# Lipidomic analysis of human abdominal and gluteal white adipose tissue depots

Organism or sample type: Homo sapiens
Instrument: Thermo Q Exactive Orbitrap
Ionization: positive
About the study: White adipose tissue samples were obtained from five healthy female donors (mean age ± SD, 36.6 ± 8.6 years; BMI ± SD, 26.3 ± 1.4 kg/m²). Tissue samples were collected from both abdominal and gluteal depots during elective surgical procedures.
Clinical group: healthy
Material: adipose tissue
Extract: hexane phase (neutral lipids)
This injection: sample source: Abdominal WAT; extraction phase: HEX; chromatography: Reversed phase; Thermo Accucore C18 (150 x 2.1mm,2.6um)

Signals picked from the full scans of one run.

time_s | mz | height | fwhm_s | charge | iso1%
851 | 532.386 | 8.4e4 | 56 | - | -
854 | 429.241 | 1.1e6 | 59 | 1 | 27
854 | 701.512 | 1.0e6 | 13 | 1 | 46
854 | 647.505 | 5.7e5 | 16 | - | -
854 | 733.619 | 5.3e5 | 24 | - | -
854 | 709.618 | 3.6e5 | 13 | - | -
854 | 399.179 | 3.6e5 | 315 | - | -
854 | 647.532 | 3.1e5 | 11 | - | -
854 | 681.422 | 2.7e5 | 21 | 1 | 58
854 | 351.100 | 2.7e5 | 83 | - | -
854 | 626.573 | 2.7e5 | 13 | - | -
854 | 631.528 | 2.3e5 | 11 | - | -
854 | 753.545 | 2.0e5 | 21 | - | -
854 | 281.212 | 1.3e5 | 120 | - | -
854 | 358.151 | 1.1e5 | 144 | - | -
854 | 901.806 | 1.1e5 | 243 | - | -
854 | 549.919 | 1.0e5 | 40 | - | -
854 | 866.781 | 9.5e4 | 21 | - | -
854 | 469.394 | 8.4e4 | 38 | - | -
854 | 457.273 | 8.0e4 | 19 | - | -
857 | 368.883 | 1.6e5 | 659 | - | -
857 | 928.762 | 1.2e5 | 35 | - | -
857 | 290.867 | 1.2e5 | 139 | - | -
857 | 442.126 | 9.6e4 | 46 | - | -
857 | 859.722 | 8.5e4 | 13 | - | -
857 | 278.894 | 8.3e4 | 64 | - | -
857 | 376.270 | 8.1e4 | 27 | - | -
859 | 620.599 | 8.3e5 | 13 | 1 | 45
859 | 642.583 | 5.3e5 | 11 | - | -
859 | 411.120 | 9.9e4 | 102 | - | -
862 | 515.893 | 2.4e5 | 524 | - | -
862 | 559.518 | 1.3e5 | 120 | - | -
862 | 641.839 | 1.2e5 | 139 | - | -
862 | 670.563 | 1.2e5 | 112 | - | -
862 | 546.832 | 1.1e5 | 70 | - | -
862 | 268.212 | 1.1e5 | 313 | - | -
862 | 902.749 | 1.1e5 | 75 | - | -
862 | 312.226 | 7.2e4 | 19 | - | -
867 | 782.584 | 4.4e5 | 11 | - | -
867 | 756.614 | 3.5e5 | 11 | - | -
867 | 761.570 | 2.7e5 | 13 | - | -
867 | 765.557 | 2.5e5 | 11 | - | -
867 | 787.539 | 2.1e5 | 11 | - | -
867 | 342.869 | 8.5e4 | 27 | - | -
867 | 356.289 | 7.6e4 | 22 | - | -
867 | 269.175 | 7.5e4 | 19 | - | -
870 | 784.646 | 2.5e5 | 16 | - | -
870 | 642.568 | 1.7e5 | 27 | - | -
870 | 349.061 | 9.9e4 | 64 | - | -
873 | 442.302 | 1.1e5 | 120 | - | -
873 | 427.847 | 9.5e4 | 99 | - | -
873 | 415.107 | 9.5e4 | 80 | - | -
876 | 700.557 | 1.1e5 | 16 | - | -
876 | 538.399 | 1.1e5 | 35 | - | -
876 | 385.155 | 8.6e4 | 24 | - | -
878 | 335.126 | 7.2e5 | 139 | - | -
878 | 725.571 | 1.1e5 | 21 | - | -
881 | 666.605 | 6.1e5 | 16 | 1 | 48
881 | 393.299 | 5.3e5 | 136 | 1 | 28
881 | 671.561 | 5.1e5 | 16 | 1 | 43
881 | 668.584 | 3.6e5 | 43 | 1 | 43
881 | 673.538 | 2.2e5 | 40 | 1 | 45
883 | 301.142 | 9.1e5 | 139 | 1 | 19
883 | 694.600 | 3.5e5 | 46 | 1 | 45
883 | 699.555 | 2.7e5 | 35 | - | -
883 | 720.615 | 1.7e5 | 32 | 1 | 58
883 | 782.687 | 1.3e5 | 56 | - | -
883 | 324.217 | 1.3e5 | 321 | - | -
883 | 787.641 | 1.2e5 | 21 | - | -
883 | 910.755 | 1.1e5 | 48 | - | -
883 | 325.201 | 9.2e4 | 24 | - | -
886 | 369.888 | 1.7e5 | 385 | - | -
886 | 593.946 | 1.0e5 | 46 | - | -
889 | 677.513 | 9.9e5 | 16 | 1 | 42
889 | 685.618 | 4.2e5 | 19 | - | -
889 | 439.381 | 2.8e5 | 19 | - | -
889 | 884.738 | 1.4e5 | 59 | - | -
889 | 889.692 | 1.4e5 | 53 | - | -
889 | 811.643 | 1.2e5 | 88 | - | -
889 | 799.644 | 1.1e5 | 11 | - | -
889 | 916.709 | 1.1e5 | 24 | - | -
889 | 811.722 | 1.1e5 | 16 | - | -
889 | 304.155 | 1.0e5 | 80 | - | -
889 | 308.280 | 1.0e5 | 75 | - | -
889 | 454.294 | 9.1e4 | 27 | - | -
889 | 452.235 | 9.0e4 | 38 | - | -
889 | 255.196 | 8.3e4 | 27 | - | -
891 | 508.546 | 2.7e5 | 11 | - | -
891 | 789.601 | 1.6e5 | 37 | - | -
891 | 807.691 | 1.1e5 | 13 | - | -
891 | 301.901 | 9.5e4 | 83 | - | -
894 | 763.586 | 3.5e5 | 19 | 1 | 42
894 | 858.720 | 2.0e5 | 56 | - | -
894 | 863.676 | 1.4e5 | 46 | - | -
894 | 429.262 | 8.6e4 | 21 | - | -
897 | 654.617 | 1.0e6 | 13 | 1 | 51
897 | 839.675 | 8.7e5 | 43 | 1 | 57
897 | 834.720 | 8.6e5 | 48 | 1 | 58
897 | 758.631 | 5.3e5 | 16 | 1 | 50
897 | 638.657 | 5.0e5 | 13 | 1 | 47
897 | 341.306 | 3.2e5 | 70 | - | -
897 | 605.551 | 2.4e5 | 11 | - | -
899 | 634.615 | 4.4e5 | 11 | - | -
899 | 915.707 | 1.3e5 | 56 | - | -
899 | 855.647 | 1.3e5 | 21 | - | -
899 | 933.797 | 9.9e4 | 27 | - | -
899 | 385.211 | 9.7e4 | 75 | - | -
899 | 761.222 | 9.3e4 | 19 | - | -
899 | 284.911 | 9.3e4 | 59 | - | -
899 | 259.191 | 8.5e4 | 19 | - | -
902 | 813.659 | 6.1e5 | 19 | 1 | 55
902 | 808.704 | 6.1e5 | 21 | 1 | 57
902 | 544.424 | 9.7e4 | 112 | - | -
902 | 578.523 | 8.3e4 | 32 | - | -
905 | 619.529 | 8.2e5 | 13 | 1 | 43
905 | 911.727 | 1.4e5 | 32 | - | -
907 | 906.261 | 1.5e6 | 13 | 1 | 84
907 | 614.573 | 4.1e5 | 16 | - | -
907 | 549.489 | 1.1e5 | 24 | - | -
910 | 860.735 | 1.1e6 | 45 | 1 | 59
910 | 865.690 | 9.8e5 | 43 | 1 | 56
910 | 878.746 | 2.6e5 | 37 | 1 | 76
910 | 259.133 | 1.6e5 | 329 | - | -
910 | 881.663 | 1.3e5 | 29 | - | -
910 | 883.705 | 9.4e4 | 13 | - | -
913 | 755.560 | 1.4e6 | 19 | 1 | 49
913 | 762.660 | 1.2e6 | 21 | 1 | 50
913 | 648.630 | 5.7e5 | 13 | 1 | 49
913 | 909.718 | 1.9e5 | 37 | - | -
913 | 342.374 | 1.1e5 | 80 | - | -
913 | 702.539 | 1.1e5 | 53 | - | -
913 | 344.244 | 1.0e5 | 70 | - | -
915 | 765.602 | 1.7e6 | 48 | 1 | 50
915 | 781.577 | 4.0e5 | 29 | - | -
915 | 935.735 | 1.9e5 | 32 | - | -
915 | 300.202 | 1.0e5 | 310 | - | -
915 | 261.112 | 8.8e4 | 21 | - | -
918 | 930.777 | 5.7e5 | 27 | 1 | 58
918 | 815.672 | 1.8e5 | 43 | - | -
918 | 852.729 | 1.4e5 | 29 | - | -
918 | 255.196 | 9.8e4 | 29 | - | -
918 | 304.155 | 9.6e4 | 16 | - | -
918 | 342.869 | 9.4e4 | 21 | - | -
918 | 421.336 | 8.6e4 | 19 | - | -
921 | 628.601 | 1.4e6 | 13 | 1 | 44
921 | 778.656 | 2.3e5 | 112 | 1 | 53
921 | 409.332 | 2.1e5 | 13 | - | -
921 | 754.655 | 1.6e5 | 166 | - | -
921 | 853.730 | 1.5e5 | 53 | - | -
921 | 383.316 | 1.3e5 | 24 | - | -
921 | 575.505 | 1.1e5 | 24 | - | -
921 | 910.716 | 9.9e4 | 16 | - | -
923 | 703.529 | 1.7e6 | 13 | 1 | 45
923 | 904.761 | 4.8e5 | 53 | 1 | 64
923 | 794.688 | 3.0e5 | 24 | 1 | 53
923 | 799.642 | 2.4e5 | 19 | 1 | 52
923 | 822.719 | 9.5e4 | 19 | - | -
926 | 912.767 | 8.4e5 | 59 | 1 | 61
926 | 917.722 | 7.1e5 | 59 | - | -
926 | 807.591 | 4.8e5 | 19 | 1 | 50
926 | 816.617 | 1.4e5 | 11 | - | -
926 | 478.845 | 1.3e5 | 152 | - | -
926 | 256.962 | 1.2e5 | 289 | - | -
926 | 578.523 | 1.0e5 | 11 | - | -
926 | 407.284 | 8.4e4 | 21 | - | -
929 | 696.615 | 1.1e6 | 45 | 1 | 49
929 | 768.672 | 2.3e5 | 24 | - | -
929 | 773.626 | 1.7e5 | 11 | - | -
929 | 933.693 | 9.5e4 | 19 | - | -
929 | 372.167 | 9.5e4 | 48 | - | -
929 | 404.301 | 8.5e4 | 21 | - | -
931 | 886.751 | 1.3e6 | 69 | 1 | 65
931 | 891.706 | 1.1e6 | 67 | 1 | 61
931 | 670.599 | 7.0e5 | 11 | 1 | 40
931 | 836.678 | 3.0e5 | 24 | 1 | 70
931 | 841.634 | 2.4e5 | 21 | 1 | 60
931 | 505.864 | 1.8e5 | 383 | - | -
931 | 493.123 | 1.4e5 | 345 | - | -
931 | 356.910 | 9.2e4 | 32 | - | -
934 | 784.646 | 7.7e5 | 21 | 1 | 49
934 | 789.601 | 5.5e5 | 21 | 1 | 57
934 | 675.555 | 4.6e5 | 21 | 1 | 46
934 | 782.582 | 4.0e5 | 19 | - | -
934 | 437.876 | 2.4e5 | 654 | - | -
934 | 907.679 | 1.6e5 | 27 | - | -
934 | 805.576 | 1.5e5 | 16 | - | -
934 | 308.280 | 9.7e4 | 19 | - | -
934 | 385.211 | 8.8e4 | 29 | - | -
937 | 648.631 | 1.3e6 | 16 | 1 | 46
937 | 269.227 | 2.7e5 | 19 | - | -
937 | 490.870 | 1.2e5 | 128 | - | -
939 | 622.615 | 7.2e5 | 13 | 1 | 48
939 | 644.597 | 5.5e5 | 11 | 1 | 46
939 | 354.895 | 1.3e5 | 150 | - | -
939 | 659.483 | 1.2e5 | 110 | - | -
939 | 686.440 | 9.5e4 | 29 | - | -
942 | 447.905 | 3.6e5 | 537 | - | -
942 | 804.672 | 1.1e5 | 48 | - | -
942 | 671.566 | 1.0e5 | 11 | - | -
945 | 817.633 | 1.3e6 | 37 | 1 | 53
945 | 722.631 | 1.1e6 | 35 | 1 | 49
945 | 727.586 | 7.0e5 | 32 | 1 | 50
945 | 833.607 | 3.5e5 | 40 | 1 | 57
945 | 425.216 | 2.1e5 | 163 | - | -
945 | 743.560 | 1.6e5 | 19 | - | -
945 | 336.129 | 1.6e5 | 326 | - | -
945 | 349.061 | 1.2e5 | 21 | - | -
945 | 433.332 | 8.7e4 | 13 | - | -
948 | 536.439 | 6.4e5 | 21 | 1 | 45
948 | 810.662 | 5.7e5 | 13 | 1 | 58
948 | 815.618 | 4.1e5 | 13 | - | -
948 | 573.851 | 1.5e5 | 375 | - | -
948 | 651.868 | 1.2e5 | 166 | - | -
948 | 507.139 | 1.1e5 | 150 | - | -
948 | 417.346 | 1.0e5 | 102 | - | -
948 | 464.895 | 8.8e4 | 29 | - | -
950 | 701.570 | 6.5e5 | 43 | 1 | 50
950 | 862.693 | 2.2e5 | 16 | - | -
950 | 867.648 | 1.4e5 | 11 | - | -
950 | 717.544 | 1.4e5 | 29 | - | -
950 | 253.180 | 1.1e5 | 598 | - | -
950 | 546.832 | 1.0e5 | 56 | - | -
950 | 792.672 | 8.4e4 | 16 | - | -
953 | 556.861 | 2.6e5 | 385 | - | -
953 | 670.599 | 2.2e5 | 16 | 1 | 51
953 | 410.857 | 1.7e5 | 161 | - | -
953 | 415.273 | 1.7e5 | 134 | - | -
953 | 436.872 | 8.8e4 | 29 | - | -
956 | 451.231 | 3.2e5 | 219 | - | -
956 | 779.617 | 2.4e5 | 46 | - | -
956 | 299.111 | 2.2e5 | 201 | - | -
956 | 848.735 | 1.2e5 | 32 | - | -
956 | 853.690 | 1.1e5 | 27 | - | -
958 | 810.718 | 5.1e5 | 43 | 1 | 53
958 | 753.602 | 4.5e5 | 37 | 1 | 45
958 | 815.672 | 4.1e5 | 29 | 1 | 59
961 | 620.635 | 1.6e6 | 13 | 1 | 44
961 | 843.702 | 7.2e5 | 46 | 1 | 53
961 | 642.617 | 5.0e5 | 11 | - | -
961 | 918.725 | 4.6e5 | 59 | - | -
964 | 980.279 | 1.3e6 | 13 | 1 | 95
964 | 748.646 | 8.2e5 | 37 | 1 | 54
964 | 944.741 | 2.2e5 | 40 | - | -
964 | 938.784 | 2.1e5 | 80 | - | -
964 | 817.687 | 2.0e5 | 13 | - | -
964 | 943.738 | 2.0e5 | 46 | - | -
964 | 256.264 | 1.2e5 | 329 | - | -
966 | 774.661 | 4.3e5 | 54 | 1 | 55
966 | 493.426 | 3.6e5 | 13 | - | -
966 | 874.750 | 2.8e5 | 13 | 1 | 55
966 | 812.731 | 2.6e5 | 24 | - | -
966 | 521.458 | 2.4e5 | 19 | - | -
966 | 710.695 | 2.3e5 | 32 | - | -
966 | 425.135 | 2.3e5 | 406 | - | -
966 | 311.930 | 1.9e5 | 572 | - | -
966 | 710.682 | 1.9e5 | 24 | - | -
966 | 729.519 | 1.6e5 | 56 | - | -
966 | 291.196 | 1.4e5 | 348 | - | -
966 | 298.347 | 1.2e5 | 326 | - | -
966 | 830.689 | 1.2e5 | 40 | - | -
969 | 467.410 | 6.7e5 | 13 | 1 | 31
969 | 937.751 | 3.4e5 | 24 | - | -
969 | 277.129 | 1.8e5 | 383 | - | -
969 | 285.207 | 1.2e5 | 929 | - | -
969 | 379.253 | 1.1e5 | 16 | - | -
972 | 932.791 | 1.0e6 | 24 | 1 | 54
972 | 439.379 | 6.1e5 | 19 | - | -
972 | 883.679 | 5.3e5 | 22 | 1 | 68
972 | 809.587 | 4.8e5 | 8 | - | -
972 | 519.441 | 4.5e5 | 13 | - | -
972 | 736.715 | 4.3e5 | 24 | 1 | 56
972 | 736.592 | 3.3e5 | 19 | 1 | 57
972 | 741.670 | 2.1e5 | 24 | - | -
972 | 754.654 | 2.1e5 | 46 | - | -
972 | 465.394 | 1.9e5 | 32 | - | -
972 | 741.531 | 1.6e5 | 16 | - | -
972 | 826.580 | 1.6e5 | 16 | - | -
972 | 486.379 | 1.3e5 | 13 | - | -
974 | 935.710 | 5.6e5 | 30 | 1 | 58
974 | 911.736 | 5.6e5 | 19 | 1 | 45
974 | 799.560 | 2.1e5 | 16 | - | -
974 | 902.746 | 2.1e5 | 11 | - | -
974 | 809.705 | 1.7e5 | 19 | - | -
977 | 636.630 | 4.8e5 | 11 | - | -
977 | 835.605 | 2.5e5 | 13 | - | -
977 | 909.792 | 1.7e5 | 75 | - | -
980 | 906.776 | 1.6e6 | 24 | 1 | 68
980 | 857.664 | 3.0e5 | 49 | - | -
980 | 491.410 | 2.0e5 | 16 | - | -
980 | 939.784 | 1.7e5 | 38 | - | -
980 | 642.533 | 1.4e5 | 230 | - | -
980 | 298.246 | 1.4e5 | 385 | - | -
980 | 692.836 | 1.4e5 | 212 | - | -
982 | 909.695 | 1.0e6 | 30 | 1 | 66
982 | 634.877 | 2.1e5 | 220 | - | -
985 | 740.667 | 5.8e5 | 38 | - | -
985 | 880.759 | 5.0e5 | 27 | 1 | 87
985 | 437.363 | 4.9e5 | 22 | - | -
985 | 806.687 | 4.7e5 | 43 | - | -
985 | 411.347 | 3.2e5 | 27 | - | -
988 | 313.144 | 8.3e5 | 451 | 1 | 23
988 | 798.661 | 5.4e5 | 11 | 1 | 64
988 | 940.797 | 4.3e5 | 91 | - | -
988 | 780.671 | 3.9e5 | 40 | 1 | 48
988 | 788.616 | 1.8e5 | 11 | - | -
988 | 267.172 | 1.5e5 | 388 | - | -
990 | 800.677 | 4.3e5 | 46 | 1 | 54
990 | 945.752 | 3.4e5 | 65 | 1 | 63
990 | 647.560 | 2.6e5 | 11 | - | -
990 | 956.792 | 2.4e5 | 35 | - | -
990 | 782.685 | 1.7e5 | 32 | - | -
990 | 702.865 | 1.7e5 | 188 | - | -
990 | 490.375 | 1.6e5 | 19 | - | -
990 | 837.660 | 1.5e5 | 16 | - | -
990 | 370.295 | 1.4e5 | 32 | - | -
990 | 354.895 | 1.2e5 | 19 | - | -
993 | 843.648 | 1.3e6 | 49 | 1 | 62
993 | 859.622 | 3.4e5 | 33 | - | -
993 | 855.744 | 2.6e5 | 67 | - | -
993 | 523.473 | 2.4e5 | 22 | - | -
993 | 857.715 | 1.7e5 | 11 | - | -
993 | 516.391 | 1.6e5 | 49 | - | -
993 | 600.468 | 1.4e5 | 16 | - | -
996 | 832.703 | 5.2e5 | 30 | 1 | 46
999 | 656.632 | 6.7e5 | 11 | - | -
999 | 930.816 | 2.9e5 | 22 | - | -
999 | 807.690 | 2.6e5 | 38 | - | -
999 | 354.285 | 2.0e5 | 860 | - | -
1001 | 833.606 | 8.3e5 | 14 | 1 | 61
1001 | 885.638 | 6.3e5 | 14 | 1 | 59
1001 | 369.126 | 5.3e5 | 398 | - | -
1001 | 423.200 | 3.7e5 | 227 | - | -
1004 | 917.744 | 1.0e6 | 38 | - | -
1004 | 921.695 | 7.4e5 | 32 | 1 | 60
1004 | 329.006 | 7.1e5 | 401 | - | -
1004 | 902.781 | 4.9e5 | 49 | 1 | 67
1004 | 907.736 | 3.1e5 | 38 | - | -
1004 | 540.470 | 3.0e5 | 30 | - | -
1004 | 855.704 | 2.8e5 | 38 | - | -
1004 | 461.328 | 1.6e5 | 41 | - | -
1007 | 430.915 | 8.4e5 | 404 | - | -
1007 | 362.927 | 8.0e5 | 396 | - | -
1007 | 876.765 | 6.5e5 | 57 | 1 | 62
1007 | 881.719 | 5.4e5 | 43 | - | -
1007 | 745.575 | 4.5e5 | 22 | 1 | 47
1007 | 966.755 | 3.0e5 | 14 | - | -
1009 | 703.586 | 1.7e6 | 16 | 1 | 45
1009 | 327.078 | 8.5e5 | 398 | - | -
1009 | 797.607 | 4.1e5 | 30 | 1 | 50
1009 | 352.898 | 3.9e5 | 396 | - | -
1009 | 719.559 | 3.3e5 | 22 | - | -
1009 | 294.939 | 3.1e5 | 318 | - | -
1009 | 766.655 | 1.9e5 | 24 | - | -
1009 | 425.215 | 1.6e5 | 24 | - | -
1009 | 300.896 | 1.5e5 | 19 | - | -
1009 | 493.123 | 1.4e5 | 27 | - | -
1009 | 760.222 | 1.2e5 | 22 | - | -
1012 | 536.439 | 9.3e5 | 16 | 1 | 47
1012 | 279.160 | 8.5e5 | 401 | - | -
1012 | 327.009 | 7.4e5 | 448 | - | -
1012 | 420.886 | 4.9e5 | 393 | - | -
1012 | 488.873 | 3.3e5 | 393 | - | -
1012 | 831.648 | 2.6e5 | 41 | - | -
1012 | 256.962 | 1.6e5 | 24 | - | -
1012 | 587.547 | 1.2e5 | 19 | - | -
1012 | 824.732 | 1.2e5 | 16 | - | -
1015 | 1054.298 | 1.4e6 | 14 | 1 | 102
1015 | 650.646 | 8.5e5 | 14 | 1 | 48
1015 | 732.617 | 5.7e5 | 14 | 1 | 47
1015 | 771.591 | 5.1e5 | 27 | 1 | 59
1015 | 672.627 | 4.8e5 | 14 | - | -
1015 | 566.890 | 3.5e5 | 302 | - | -
1018 | 830.687 | 2.2e5 | 11 | - | -
1018 | 624.849 | 2.2e5 | 292 | - | -
1018 | 358.201 | 1.7e5 | 43 | - | -
1018 | 410.857 | 1.7e5 | 43 | - | -
1020 | 916.740 | 1.5e6 | 38 | - | -
1020 | 895.680 | 6.6e5 | 19 | 1 | 68
1020 | 498.902 | 5.4e5 | 305 | - | -
1020 | 885.694 | 5.1e5 | 19 | 1 | 57
1020 | 379.917 | 3.0e5 | 580 | - | -
1020 | 911.653 | 2.1e5 | 30 | - | -
1020 | 422.883 | 1.7e5 | 300 | - | -
1020 | 328.082 | 1.7e5 | 388 | - | -
1023 | 890.725 | 1.8e6 | 19 | 1 | 59
1023 | 913.667 | 1.5e6 | 19 | 1 | 63
1023 | 807.648 | 1.3e6 | 24 | 1 | 59
1023 | 744.654 | 3.1e5 | 11 | - | -
1023 | 823.623 | 2.6e5 | 21 | 1 | 60
1023 | 914.729 | 2.1e5 | 46 | - | -
1023 | 738.625 | 2.0e5 | 24 | - | -
1023 | 270.978 | 1.8e5 | 420 | - | -
1023 | 947.843 | 1.7e5 | 21 | - | -
1026 | 887.653 | 1.3e6 | 27 | 1 | 59
1026 | 947.710 | 8.9e5 | 13 | 1 | 64
1026 | 940.740 | 4.5e5 | 13 | - | -
1026 | 331.003 | 2.5e5 | 388 | - | -
1028 | 908.790 | 6.7e5 | 27 | 1 | 62
1028 | 857.713 | 1.8e5 | 27 | - | -
1028 | 970.781 | 1.8e5 | 11 | - | -
